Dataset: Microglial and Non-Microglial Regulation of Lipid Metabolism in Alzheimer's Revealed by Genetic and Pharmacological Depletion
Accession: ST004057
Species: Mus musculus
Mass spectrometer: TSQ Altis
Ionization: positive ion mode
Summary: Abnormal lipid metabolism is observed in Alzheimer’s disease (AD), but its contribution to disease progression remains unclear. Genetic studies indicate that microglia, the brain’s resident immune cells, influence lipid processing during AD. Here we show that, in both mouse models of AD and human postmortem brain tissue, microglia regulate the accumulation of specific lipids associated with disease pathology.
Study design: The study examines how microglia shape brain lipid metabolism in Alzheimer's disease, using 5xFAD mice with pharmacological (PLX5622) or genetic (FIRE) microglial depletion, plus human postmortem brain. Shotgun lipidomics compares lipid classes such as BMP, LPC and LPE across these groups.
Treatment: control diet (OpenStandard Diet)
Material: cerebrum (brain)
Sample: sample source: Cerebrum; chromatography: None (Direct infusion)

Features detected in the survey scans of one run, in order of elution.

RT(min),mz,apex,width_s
0.07,674.3,2.0e6,4
0.08,854.3,4.4e5,9
0.08,960.0,2.7e5,12
0.08,554.5,2.3e5,10
0.08,955.6,2.2e5,9
0.08,611.9,2.1e5,9
0.10,558.1,3.4e5,7
0.10,902.5,3.1e5,10
0.10,612.6,2.2e5,9
0.10,964.9,2.2e5,31
0.12,643.4,4.1e5,13
0.12,859.2,2.8e5,7
0.12,953.1,2.2e5,16
0.12,948.0,2.2e5,18
0.13,727.5,3.4e5,307
0.13,942.5,3.1e5,10
0.13,587.1,2.5e5,7
0.13,992.2,2.5e5,23
0.15,993.2,2.7e5,14
0.15,712.0,2.5e5,11
0.15,622.9,2.5e5,7
0.17,871.7,5.7e5,14
0.17,874.3,2.6e5,7
0.17,875.9,2.2e5,16
0.17,867.2,2.0e5,9
0.18,894.9,2.6e5,8
0.18,964.0,2.2e5,15
0.22,913.4,5.1e5,6
0.22,674.6,4.7e5,10
0.22,901.4,4.5e5,15
0.22,921.0,2.3e5,25
0.22,728.5,2.3e5,27
0.22,621.7,2.2e5,7
0.22,610.9,2.1e5,11
0.23,777.7,6.5e5,6
0.23,655.9,2.9e5,4
0.23,888.5,2.5e5,13
0.23,591.0,2.4e5,15
0.23,646.0,2.4e5,6
0.23,878.1,2.1e5,6
0.25,567.4,1.1e6,4
0.25,934.8,4.0e5,4
0.25,748.1,3.8e5,27
0.25,856.1,3.2e5,12
0.25,986.7,2.6e5,10
0.25,967.8,2.6e5,18
0.25,966.9,2.1e5,13
0.27,846.6,7.9e5,4
0.27,828.0,3.9e5,15
0.27,535.3,3.5e5,19
0.27,944.7,2.7e5,29
0.27,952.0,2.0e5,12
0.28,902.7,5.7e5,11
0.28,666.5,4.7e5,4
0.28,619.5,3.2e5,20
0.28,970.1,3.2e5,8
0.28,576.7,2.9e5,5
0.30,651.6,5.0e5,6
0.30,930.0,2.4e5,11
0.30,936.2,2.2e5,20
0.30,551.0,2.1e5,4
0.32,889.5,4.7e5,11
0.32,675.6,3.9e5,5
0.32,651.2,2.5e5,15
0.32,922.8,2.3e5,20
0.33,645.5,1.3e6,4
0.33,884.7,7.2e5,4
0.33,971.6,2.9e5,12
0.33,997.2,2.6e5,293
0.35,825.2,2.6e5,11
0.35,892.3,2.3e5,24
0.35,976.3,2.1e5,7
0.37,674.3,1.2e6,4
0.37,969.8,2.7e5,8
0.37,595.7,2.5e5,36
0.38,582.4,3.0e5,44
0.38,954.9,2.3e5,22
0.38,986.2,2.2e5,8
0.40,521.4,5.7e5,6
0.40,553.1,2.9e5,29
0.40,657.7,2.7e5,17
0.40,888.0,2.7e5,15
0.40,823.0,2.6e5,17
0.40,645.8,2.6e5,12
0.40,593.7,2.4e5,5
0.40,992.9,2.4e5,7
0.40,728.9,2.4e5,20
0.40,891.4,2.3e5,7
0.42,638.9,3.7e5,5
0.42,638.1,2.8e5,14
0.42,897.0,2.5e5,10
0.42,949.0,2.2e5,25
0.42,990.9,2.2e5,20
0.43,939.8,4.2e5,5
0.43,900.2,2.9e5,10
0.43,974.0,2.7e5,16
0.43,977.5,2.4e5,301
0.43,881.4,2.0e5,8
0.45,960.7,2.4e5,284
0.45,887.1,2.3e5,6
0.45,911.4,2.3e5,19
0.45,904.9,2.1e5,12
0.47,972.6,2.8e5,13
0.47,685.7,2.4e5,10
0.47,875.1,2.3e5,10
0.48,605.4,8.4e5,4
0.48,888.5,4.0e5,6
0.48,936.7,3.5e5,14
0.48,870.3,2.8e5,8
0.48,868.9,2.6e5,20
0.48,979.0,2.3e5,8
0.48,983.6,2.3e5,9
0.48,705.9,2.2e5,16
0.48,886.2,2.2e5,21
0.48,912.5,2.1e5,6
0.50,577.4,4.8e5,28
0.50,935.7,3.3e5,18
0.50,930.9,2.3e5,26
0.52,515.4,1.4e6,4
0.52,934.0,3.2e5,43
0.52,917.8,2.7e5,24
0.53,829.3,4.3e5,11
0.53,898.6,3.5e5,288
0.53,826.3,3.0e5,18
0.53,983.9,2.7e5,274
0.53,533.3,2.6e5,39
0.53,954.8,2.3e5,298
0.53,922.2,2.2e5,19
0.53,950.4,2.1e5,7
0.53,595.0,2.1e5,15
0.55,646.6,6.5e5,4
0.55,673.2,5.0e5,19
0.55,952.8,3.6e5,18
0.55,643.2,2.9e5,12
0.55,937.8,2.5e5,11
0.55,933.6,2.4e5,14
0.55,905.3,2.2e5,20
0.55,588.8,2.0e5,9
0.57,885.1,3.2e5,9
0.57,620.2,2.4e5,9
0.57,918.2,2.2e5,10
0.57,871.3,2.2e5,8
0.57,994.3,2.2e5,10
0.57,947.5,2.1e5,276
0.58,926.5,2.8e5,294
0.58,947.0,2.1e5,278
0.60,877.9,4.1e5,12
0.60,716.1,3.4e5,19
0.60,713.3,3.1e5,6
0.60,689.8,3.1e5,13
0.60,878.6,3.0e5,29
0.60,856.4,2.8e5,8
0.60,876.8,2.6e5,41
0.60,551.3,2.6e5,20
0.60,972.9,2.6e5,21
0.60,966.4,2.5e5,24
0.60,624.9,2.1e5,14
0.60,684.6,2.1e5,23
0.62,920.0,4.9e5,7
0.62,717.1,3.9e5,10
0.62,896.7,2.8e5,272
0.62,943.2,2.6e5,24
0.62,919.0,2.4e5,10
0.62,978.0,2.4e5,19
0.62,565.5,2.3e5,6
0.62,906.9,2.2e5,21
0.63,857.7,5.3e5,281
0.63,543.2,5.1e5,7
0.63,845.9,3.0e5,11
0.63,963.1,2.9e5,18
0.63,994.8,2.4e5,279
0.63,863.0,2.4e5,15
0.63,705.8,2.3e5,12
0.63,976.7,2.2e5,295
0.63,894.1,2.2e5,23
0.65,910.2,3.4e5,8
0.65,678.3,3.1e5,11
0.65,967.7,2.9e5,41
0.65,898.0,2.7e5,12
0.65,945.8,2.6e5,42
0.65,552.3,2.5e5,24
0.65,940.2,2.4e5,24
0.65,921.6,2.3e5,30
0.65,964.6,2.2e5,33
0.67,650.6,3.6e5,13
0.67,971.8,3.0e5,21
0.67,936.3,2.7e5,16
0.67,962.7,2.6e5,278
0.67,908.8,2.5e5,280
0.67,951.2,2.4e5,268
0.67,866.2,2.4e5,7
0.67,961.2,2.2e5,35
0.67,979.0,2.1e5,9
0.68,599.4,5.7e5,49
0.68,672.9,4.5e5,15
0.68,627.4,4.3e5,16
0.68,626.5,4.2e5,7
0.68,949.7,3.7e5,24
0.68,553.5,3.1e5,5
0.68,567.4,2.9e5,31
